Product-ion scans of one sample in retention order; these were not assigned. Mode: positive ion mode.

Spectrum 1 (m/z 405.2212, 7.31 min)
164.1129: 20 / 214.0721: 15 / 225.0421: 19
227.9626: 26 / 275.1251: 32 / 278.2138: 23
284.2719: 23 / 286.2653: 26 / 295.1938: 21
325.2681: 100 / 326.2825: 26 / 341.2930: 17
387.3083: 18 / 403.3825: 23

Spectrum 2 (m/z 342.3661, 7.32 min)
105.0361: 24 / 114.1563: 9 / 163.0743: 23
198.1591: 16 / 222.9629: 25 / 231.1894: 28
248.2432: 16 / 275.2043: 20 / 323.1487: 31
324.3637: 53 / 325.2236: 23 / 325.3640: 37
326.1898: 12 / 342.3697: 100

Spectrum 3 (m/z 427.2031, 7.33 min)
121.1020: 60 / 175.0911: 58 / 179.9412: 90
288.9248: 67 / 310.0809: 60 / 324.8788: 77
337.6988: 88 / 381.9175: 68 / 384.1807: 80
401.1945: 62 / 411.3763: 65 / 414.8228: 73
418.7805: 100 / 425.2828: 72

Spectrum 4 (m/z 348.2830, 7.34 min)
94.0741: 23 / 119.9243: 10 / 203.1689: 32
207.1171: 29 / 243.2323: 18 / 252.2573: 31
266.8683: 43 / 267.2099: 15 / 309.2018: 21
317.1833: 22 / 321.1515: 13 / 333.2004: 29
333.2440: 25 / 348.2809: 100

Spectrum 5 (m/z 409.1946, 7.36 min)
90.0621: 6 / 95.0828: 6 / 182.1482: 7
296.0839: 6 / 303.1878: 7 / 328.7727: 10
367.2464: 9 / 369.1598: 7 / 372.1832: 5
380.2670: 7 / 387.1952: 7 / 401.2591: 6
407.3582: 5 / 409.1971: 100

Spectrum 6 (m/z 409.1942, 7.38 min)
133.0855: 7 / 147.0327: 8 / 211.1937: 6
232.1261: 7 / 238.0739: 7 / 239.2361: 6
325.2675: 7 / 327.2628: 6 / 355.0004: 8
367.2472: 8 / 373.3212: 7 / 407.1941: 9
407.3035: 6 / 409.2000: 100

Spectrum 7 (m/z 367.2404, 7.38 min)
124.9880: 12 / 137.1340: 11 / 192.2230: 9
251.1404: 8 / 262.8463: 9 / 264.0449: 8
283.8198: 8 / 325.3214: 10 / 326.1548: 8
346.1647: 10 / 351.2864: 11 / 365.1380: 100
365.2054: 12 / 365.2625: 11

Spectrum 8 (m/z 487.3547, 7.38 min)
215.0815: 5 / 218.1191: 5 / 295.1997: 6
318.2806: 6 / 324.1844: 6 / 331.2354: 5
341.2424: 5 / 352.0366: 5 / 366.0084: 6
375.2542: 5 / 394.8665: 6 / 427.2227: 5
440.9774: 7 / 487.3601: 100

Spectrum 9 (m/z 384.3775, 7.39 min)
90.9788: 21 / 107.0717: 21 / 148.9884: 38
221.2224: 19 / 239.2300: 41 / 251.1310: 18
272.1954: 18 / 273.0433: 18 / 273.1848: 33
275.2612: 16 / 366.3747: 100 / 367.3827: 18
368.3709: 20 / 384.3727: 21

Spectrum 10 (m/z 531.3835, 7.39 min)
272.1987: 17 / 340.2725: 18 / 359.0356: 15
371.2091: 14 / 397.7391: 15 / 430.7887: 13
462.8762: 14 / 463.2574: 13 / 470.3484: 15
491.0880: 14 / 514.3685: 14 / 529.3713: 15
529.3776: 17 / 531.3891: 100

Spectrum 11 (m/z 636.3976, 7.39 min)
114.1268: 18 / 302.1184: 23 / 311.2672: 18
313.2127: 18 / 355.1729: 18 / 361.0107: 25
367.2560: 19 / 409.1927: 19 / 428.2395: 19
570.3664: 18 / 625.4135: 19 / 626.7831: 24
633.7836: 26 / 636.4059: 100

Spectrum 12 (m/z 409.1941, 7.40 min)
83.9605: 9 / 107.0839: 10 / 149.0643: 9
198.7650: 9 / 205.0660: 8 / 239.2358: 11
275.1716: 8 / 287.2667: 8 / 303.8051: 8
316.2205: 13 / 387.1756: 10 / 391.7240: 9
393.3526: 8 / 409.1945: 100

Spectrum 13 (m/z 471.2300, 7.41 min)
140.8293: 12 / 142.9353: 15 / 313.2721: 12
356.7496: 13 / 360.3147: 11 / 371.2047: 11
391.0074: 12 / 419.2704: 11 / 421.9808: 12
427.1810: 13 / 427.2139: 12 / 468.2436: 12
468.7520: 12 / 471.2358: 100

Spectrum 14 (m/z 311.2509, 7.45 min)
109.1076: 71 / 120.8876: 100 / 129.8878: 36
137.1267: 57 / 195.1782: 51 / 243.0619: 38
257.2419: 36 / 270.1725: 57 / 276.1925: 26
287.8031: 60 / 293.2820: 32 / 308.2930: 66
309.1272: 60 / 309.1917: 58

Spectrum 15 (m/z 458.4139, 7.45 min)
112.9919: 9 / 120.1032: 9 / 172.1149: 10
177.0828: 9 / 217.9276: 9 / 227.1641: 8
238.0088: 9 / 261.1383: 9 / 268.2621: 9
339.3269: 15 / 354.3736: 9 / 438.4097: 11
456.4360: 9 / 458.4203: 100

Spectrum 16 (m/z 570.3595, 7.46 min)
129.9627: 21 / 225.1437: 20 / 297.1806: 21
311.2952: 20 / 313.2542: 22 / 363.2521: 24
365.2236: 27 / 374.2284: 26 / 430.9223: 26
497.7656: 26 / 567.4236: 25 / 567.8873: 38
568.3325: 26 / 570.3622: 100

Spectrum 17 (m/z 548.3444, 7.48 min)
205.0316: 33 / 365.7752: 21 / 411.1950: 20
482.1570: 20 / 482.8083: 20 / 489.3246: 21
504.8241: 24 / 516.8030: 23 / 533.3212: 19
537.3829: 19 / 537.8675: 26 / 545.3642: 100
546.3544: 39 / 546.3813: 29

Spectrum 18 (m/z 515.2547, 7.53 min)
122.0610: 59 / 142.9388: 52 / 158.9601: 55
189.0977: 52 / 347.2049: 57 / 378.7309: 58
384.2862: 52 / 411.3158: 65 / 482.3185: 46
482.8119: 100 / 496.3540: 51 / 498.8136: 49
505.3247: 62 / 513.6177: 55

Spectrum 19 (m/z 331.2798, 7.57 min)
83.8860: 21 / 109.1022: 47 / 111.1171: 20
113.1319: 15 / 137.1371: 27 / 221.2338: 17
231.1509: 17 / 237.1138: 16 / 239.2351: 64
240.2432: 35 / 241.2446: 18 / 257.2512: 31
313.2747: 100 / 314.2763: 26

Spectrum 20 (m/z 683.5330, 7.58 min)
242.2039: 20 / 283.1431: 17 / 338.1393: 20
352.2385: 16 / 353.2673: 100 / 354.2716: 37
355.1759: 19 / 355.2610: 20 / 355.3172: 19
515.4047: 20 / 543.8404: 20 / 629.8867: 17
668.4224: 19 / 681.4042: 30

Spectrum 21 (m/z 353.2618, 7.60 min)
86.8837: 5 / 91.0663: 5 / 129.0775: 6
135.0908: 4 / 260.7567: 5 / 283.1701: 5
296.1739: 5 / 313.2061: 5 / 313.2855: 8
314.2996: 9 / 324.1885: 5 / 350.1017: 5
351.2740: 5 / 353.2668: 100

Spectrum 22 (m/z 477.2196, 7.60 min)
149.0696: 65 / 153.0889: 98 / 279.0622: 67
317.2133: 89 / 350.2656: 94 / 373.2410: 100
398.3036: 78 / 409.1973: 72 / 409.3866: 70
429.2490: 72 / 430.1410: 70 / 452.3775: 67
474.3157: 76 / 475.3317: 87

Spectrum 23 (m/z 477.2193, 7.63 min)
122.0574: 27 / 131.9929: 28 / 209.1168: 27
279.0692: 23 / 301.2411: 26 / 410.2130: 28
411.3022: 28 / 433.1560: 28 / 434.1590: 23
459.3350: 26 / 474.3336: 25 / 474.8192: 24
475.3459: 26 / 477.2252: 100

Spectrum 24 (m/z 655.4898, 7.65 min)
95.0462: 35 / 111.0795: 32 / 127.1178: 30
160.1174: 28 / 267.1756: 29 / 423.3407: 28
455.0018: 29 / 497.2261: 28 / 589.4274: 100
590.4190: 38 / 590.4257: 36 / 613.4076: 33
653.4044: 38 / 653.4512: 82

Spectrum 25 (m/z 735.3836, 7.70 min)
195.0678: 31 / 261.2961: 29 / 379.2856: 29
415.7363: 37 / 520.2662: 31 / 615.4463: 100
616.4528: 62 / 617.4396: 54 / 631.4398: 32
657.5156: 38 / 716.5999: 35 / 732.4493: 32
732.6837: 29 / 733.4219: 34

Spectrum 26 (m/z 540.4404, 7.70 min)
133.0875: 37 / 197.2330: 19 / 242.1630: 17
277.1826: 18 / 329.3162: 41 / 345.8902: 19
358.6844: 18 / 479.3831: 19 / 481.3373: 22
523.4189: 100 / 528.8131: 17 / 537.3577: 27
538.3589: 17 / 540.4418: 78

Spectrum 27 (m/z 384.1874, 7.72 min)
108.1308: 7 / 158.0034: 10 / 217.2526: 7
244.7906: 7 / 257.1497: 8 / 270.3102: 9
272.0656: 17 / 273.0760: 7 / 325.0591: 8
337.1586: 9 / 360.1639: 7 / 363.6853: 8
368.3744: 7 / 384.1926: 100

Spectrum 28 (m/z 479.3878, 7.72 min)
133.0904: 41 / 145.0986: 41 / 175.1022: 34
177.1135: 60 / 189.0899: 41 / 197.2258: 45
227.1284: 34 / 283.1729: 100 / 285.2805: 33
325.2063: 41 / 423.3314: 34 / 432.7735: 39
477.3581: 56 / 479.3926: 97

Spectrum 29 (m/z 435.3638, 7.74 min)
133.0864: 31 / 137.0545: 14 / 141.0254: 18
141.1625: 15 / 171.1451: 17 / 177.1111: 18
178.1147: 27 / 239.1464: 31 / 285.2775: 15
341.3301: 16 / 373.0168: 15 / 429.2567: 17
433.3157: 15 / 435.3650: 100

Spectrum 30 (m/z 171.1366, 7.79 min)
74.8328: 85 / 80.6242: 64 / 114.4928: 96
128.9484: 100

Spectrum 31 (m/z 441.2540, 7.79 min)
96.1064: 67 / 107.0861: 64 / 146.0111: 62
221.1837: 83 / 224.1626: 81 / 274.2251: 62
299.0850: 62 / 326.2912: 85 / 328.2319: 59
367.3039: 72 / 407.4228: 100 / 408.4881: 66
439.3528: 66 / 439.5072: 62

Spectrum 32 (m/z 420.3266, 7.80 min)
129.0591: 19 / 133.0602: 17 / 142.9465: 20
171.1368: 100 / 172.1382: 39 / 173.1465: 17
223.1714: 16 / 351.3086: 18 / 368.2658: 24
372.7482: 21 / 382.3116: 18 / 402.2209: 16
403.3083: 29 / 418.2525: 20

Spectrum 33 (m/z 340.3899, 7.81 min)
137.9301: 9 / 152.0317: 9 / 163.0749: 6
227.8463: 6 / 231.1418: 10 / 241.1519: 6
287.2471: 6 / 295.3179: 7 / 301.1473: 11
321.2385: 7 / 323.2500: 10 / 332.6971: 10
338.1057: 15 / 340.3933: 100

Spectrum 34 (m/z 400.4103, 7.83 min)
76.1070: 5 / 131.0815: 5 / 171.1354: 34
178.8751: 5 / 279.2574: 5 / 283.2730: 6
288.9997: 7 / 352.3907: 6 / 358.1756: 6
382.3228: 6 / 382.3987: 16 / 383.4133: 7
384.4116: 5 / 400.4160: 100

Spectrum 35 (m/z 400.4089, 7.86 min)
135.1088: 11 / 171.1424: 13 / 173.1427: 13
204.1419: 14 / 311.2917: 13 / 338.3689: 9
350.6629: 10 / 352.3795: 13 / 353.8306: 15
382.4000: 27 / 383.4029: 16 / 398.2941: 13
398.4093: 13 / 400.4127: 100

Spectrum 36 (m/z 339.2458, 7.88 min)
101.9583: 23 / 105.9682: 17 / 135.0738: 13
144.0499: 15 / 202.0157: 14 / 215.1097: 18
288.2754: 13 / 297.2349: 11 / 321.2439: 15
321.7436: 19 / 336.7592: 14 / 337.1009: 72
337.1884: 13 / 339.2494: 100

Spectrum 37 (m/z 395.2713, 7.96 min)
159.1158: 16 / 174.9833: 21 / 197.0148: 20
225.8939: 15 / 239.2386: 26 / 242.0482: 16
272.1356: 20 / 307.1860: 12 / 353.2840: 14
375.2069: 13 / 377.3148: 21 / 379.2969: 14
386.6701: 16 / 395.2732: 100

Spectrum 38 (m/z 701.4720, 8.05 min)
207.1201: 23 / 226.9494: 32 / 409.1995: 20
518.7866: 21 / 562.3629: 52 / 562.8580: 36
563.3609: 22 / 621.4410: 25 / 698.4142: 21
698.4700: 39 / 699.0140: 21 / 699.3861: 21
699.9036: 23 / 701.4801: 100

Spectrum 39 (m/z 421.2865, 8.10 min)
135.0462: 15 / 151.0951: 7 / 195.1196: 9
211.9485: 8 / 226.9509: 9 / 336.1790: 11
367.9669: 10 / 376.0089: 8 / 385.2973: 8
405.3572: 16 / 416.8929: 11 / 419.2529: 13
419.3192: 9 / 421.2895: 100

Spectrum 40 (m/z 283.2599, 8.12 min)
89.0767: 45 / 101.0779: 40 / 107.0856: 47
111.1144: 39 / 121.1055: 44 / 134.8610: 41
139.1118: 66 / 153.1295: 40 / 157.1308: 45
177.1633: 48 / 199.1703: 48 / 237.1952: 40
247.2413: 100 / 265.2491: 51

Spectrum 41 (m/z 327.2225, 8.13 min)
114.0986: 17 / 123.9770: 15 / 158.9649: 19
166.1946: 17 / 172.9720: 20 / 211.1666: 16
261.1151: 15 / 265.1411: 19 / 266.2636: 15
271.1411: 15 / 308.2538: 15 / 325.1547: 16
325.2000: 31 / 327.2253: 100

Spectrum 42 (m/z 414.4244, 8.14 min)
103.9171: 13 / 138.1351: 9 / 175.0700: 11
261.0574: 9 / 366.3996: 11 / 377.9215: 10
378.3782: 9 / 396.4107: 18 / 397.4225: 20
398.4245: 11 / 399.3268: 10 / 411.3518: 11
412.3778: 11 / 414.4269: 100

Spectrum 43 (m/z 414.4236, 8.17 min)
221.1331: 12 / 258.7509: 15 / 272.8126: 9
296.1762: 13 / 366.4091: 17 / 373.2303: 13
376.2835: 11 / 379.4096: 10 / 395.4156: 13
396.4202: 27 / 397.4299: 23 / 399.3475: 10
412.3145: 12 / 414.4285: 100

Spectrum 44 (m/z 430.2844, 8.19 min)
109.1017: 3 / 226.9520: 7 / 277.3091: 3
287.1762: 4 / 294.9383: 3 / 318.2027: 4
322.2344: 2 / 357.3558: 3 / 365.1430: 3
419.7977: 3 / 427.3467: 3 / 427.8279: 3
428.2865: 3 / 430.2888: 100

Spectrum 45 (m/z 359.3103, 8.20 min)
97.1042: 22 / 123.1193: 37 / 137.1387: 22
158.9607: 21 / 165.1733: 23 / 199.0629: 24
249.2504: 29 / 267.2688: 48 / 268.2730: 39
303.2924: 23 / 336.1256: 31 / 341.3068: 100
342.3030: 51 / 343.3083: 29

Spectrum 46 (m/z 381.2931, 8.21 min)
117.8823: 6 / 175.9564: 4 / 199.2536: 7
218.0277: 5 / 226.9424: 6 / 231.2079: 5
259.2027: 5 / 314.7605: 8 / 325.8417: 7
325.9315: 4 / 326.2047: 6 / 361.2069: 5
379.3013: 6 / 381.2956: 100

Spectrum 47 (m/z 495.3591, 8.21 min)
195.9159: 43 / 224.9738: 39 / 226.9433: 60
270.3102: 41 / 329.6900: 35 / 381.2574: 33
381.2968: 100 / 382.3009: 58 / 430.2842: 43
430.4412: 33 / 451.2762: 34 / 477.3839: 32
493.1984: 36 / 493.3468: 35

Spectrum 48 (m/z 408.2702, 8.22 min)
95.0847: 82 / 231.2049: 65 / 270.9684: 100
298.3520: 76 / 321.2200: 69 / 347.1648: 87
365.1364: 87 / 387.2770: 78 / 387.7594: 84
393.3448: 69 / 397.7862: 62 / 405.3642: 67
406.3105: 62 / 406.7158: 78

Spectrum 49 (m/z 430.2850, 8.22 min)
214.9878: 5 / 226.9554: 12 / 293.1971: 7
294.9412: 7 / 298.1595: 8 / 311.2885: 13
311.3130: 6 / 353.3032: 7 / 355.2850: 8
387.2814: 8 / 389.2423: 6 / 419.8044: 5
427.3456: 6 / 430.2885: 100

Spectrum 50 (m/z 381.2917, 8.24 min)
105.0322: 9 / 145.0793: 13 / 178.1705: 9
183.9633: 9 / 226.9484: 8 / 257.1879: 8
270.0681: 11 / 315.2126: 10 / 343.2708: 4
358.1909: 8 / 360.2203: 13 / 367.7577: 10
379.2816: 10 / 381.2975: 100

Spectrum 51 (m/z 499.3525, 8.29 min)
139.1099: 37 / 213.1205: 50 / 226.9405: 100
362.9387: 51 / 365.9952: 37 / 401.2857: 52
421.3051: 41 / 437.3466: 38 / 438.3003: 50
468.3067: 53 / 481.3739: 48 / 496.8190: 38
497.3204: 41 / 497.3632: 40

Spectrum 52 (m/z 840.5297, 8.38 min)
226.9508: 33 / 362.9130: 8 / 770.8350: 10
799.8503: 6 / 818.5622: 8 / 836.5276: 9
837.0354: 7 / 837.5399: 19 / 838.0504: 7
838.1759: 7 / 838.5639: 8 / 838.6912: 7
838.8194: 9 / 840.5312: 100

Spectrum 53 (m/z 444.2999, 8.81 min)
196.9732: 2 / 288.0296: 2 / 311.2954: 3
318.2057: 3 / 353.1536: 2 / 404.3230: 3
417.7110: 3 / 433.3034: 2 / 433.8256: 5
434.1324: 2 / 441.3299: 2 / 442.2232: 4
442.3040: 3 / 444.3052: 100

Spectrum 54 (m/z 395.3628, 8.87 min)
107.0862: 17 / 128.0640: 16 / 133.0603: 16
145.1275: 19 / 179.1738: 15 / 180.9953: 15
193.1901: 18 / 195.1092: 15 / 199.1499: 17
201.1661: 16 / 227.1827: 16 / 239.1561: 15
239.2362: 17 / 395.3668: 100

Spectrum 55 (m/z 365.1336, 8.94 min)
86.0597: 10 / 158.9653: 11 / 159.8849: 8
226.9519: 21 / 227.9564: 8 / 243.0988: 6
253.0736: 7 / 273.1607: 4 / 337.1833: 5
361.3726: 5 / 362.7359: 5 / 363.1929: 8
363.2572: 7 / 365.1352: 100

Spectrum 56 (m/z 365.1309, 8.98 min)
95.0868: 38 / 142.0130: 41 / 158.9643: 100
164.0777: 42 / 190.1645: 72 / 226.9488: 59
228.9591: 56 / 241.1394: 73 / 250.1731: 52
252.8799: 49 / 305.2435: 44 / 315.6762: 13
316.1573: 82 / 358.8736: 39

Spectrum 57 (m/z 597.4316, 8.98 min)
133.0901: 30 / 153.0912: 30 / 158.9732: 26
294.9348: 49 / 352.2496: 28 / 436.3546: 26
439.3198: 26 / 451.3784: 32 / 561.3992: 31
594.4314: 27 / 594.6187: 27 / 595.4163: 46
595.6383: 26 / 597.4318: 100

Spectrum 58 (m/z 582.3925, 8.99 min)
108.0895: 18 / 119.0784: 19 / 158.9607: 20
243.9352: 19 / 245.2239: 23 / 255.2373: 34
283.2487: 20 / 446.8928: 28 / 557.3039: 22
562.6953: 19 / 579.4120: 20 / 579.4855: 21
580.8574: 21 / 582.3997: 100

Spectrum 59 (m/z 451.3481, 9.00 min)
123.9662: 23 / 180.9787: 24 / 188.9856: 25
197.9826: 25 / 259.0223: 55 / 259.0518: 16
272.3096: 16 / 354.2648: 29 / 372.8204: 19
436.3491: 24 / 449.2180: 24 / 449.3518: 23
449.3794: 42 / 451.3539: 100

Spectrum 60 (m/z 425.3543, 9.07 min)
145.1059: 75 / 200.8895: 75 / 223.0824: 66
223.7399: 61 / 226.9517: 100 / 248.7491: 68
251.0206: 58 / 275.2084: 71 / 305.1079: 66
333.2489: 66 / 358.6549: 68 / 359.8847: 68
405.7937: 76 / 412.3593: 69

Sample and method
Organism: Homo sapiens
MS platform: maXis
Preparation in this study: Moist swabs (50% ethanol), extracted in ethanol-water (1:1); reverse-phase C18 LC, ESI positive, Bruker maXis Impact MS/MS.
Study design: Skin swabs from many body sites of two healthy volunteers were analysed by LC-MS/MS to map the molecular composition of the skin surface in 3D. Beauty products used by the subjects and blanks are also included.
This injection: method: electrospray ionization (positive), C18 reverse phase, maXis Impact; clinical group: healthy; extract: ethanol-water (1:1); material: skin swab
Title: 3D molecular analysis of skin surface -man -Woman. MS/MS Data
